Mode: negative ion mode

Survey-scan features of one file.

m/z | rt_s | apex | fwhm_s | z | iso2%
430.957 | 295 | 2.0e1 | 5 | - | -
121.030 | 295 | 1.9e1 | 8 | - | -
379.046 | 295 | 1.3e1 | 3 | - | -
759.054 | 295 | 1.0e1 | 4 | - | -
1170.035 | 295 | 9.1e0 | 5 | - | -
484.998 | 296 | 5.3e1 | 6 | - | -
555.921 | 296 | 1.2e1 | 4 | - | -
455.038 | 296 | 4.4e1 | 5 | - | -
137.011 | 296 | 3.8e1 | 6 | - | -
356.095 | 296 | 2.1e1 | 4 | - | -
174.831 | 296 | 1.2e1 | 10 | - | -
766.032 | 297 | 3.6e1 | 7 | - | -
717.291 | 298 | 7.1e0 | 3 | - | -
526.006 | 298 | 6.0e1 | 3 | - | -
1071.146 | 298 | 2.7e1 | 4 | - | -
1128.040 | 298 | 1.6e1 | 6 | - | -
595.124 | 298 | 1.1e1 | 4 | - | -
601.078 | 298 | 9.1e0 | 5 | - | -
396.970 | 299 | 4.2e1 | 4 | - | -
420.989 | 299 | 4.0e1 | 3 | - | -
770.042 | 299 | 3.5e1 | 4 | - | -
143.951 | 299 | 3.2e1 | 5 | - | -
739.053 | 299 | 2.5e1 | 4 | - | -
437.973 | 299 | 2.4e1 | 6 | - | -
172.834 | 299 | 2.1e1 | 9 | - | -
787.988 | 299 | 1.5e1 | 4 | - | -
467.160 | 299 | 1.3e1 | 4 | - | -
353.093 | 299 | 1.0e1 | 4 | - | -
135.011 | 299 | 9.1e0 | 8 | - | -
561.124 | 299 | 5.1e1 | 5 | - | -
740.061 | 299 | 2.6e1 | 4 | - | -
348.988 | 299 | 2.5e1 | 4 | - | -
766.014 | 299 | 2.3e1 | 5 | - | -
777.046 | 299 | 2.1e1 | 8 | - | -
221.900 | 299 | 2.1e1 | 3 | - | -
744.076 | 299 | 1.9e1 | 5 | - | -
205.055 | 299 | 8.1e0 | 4 | - | -
340.070 | 300 | 1.8e1 | 3 | - | -
943.369 | 300 | 1.6e1 | 5 | - | -
168.841 | 300 | 1.4e1 | 4 | - | -
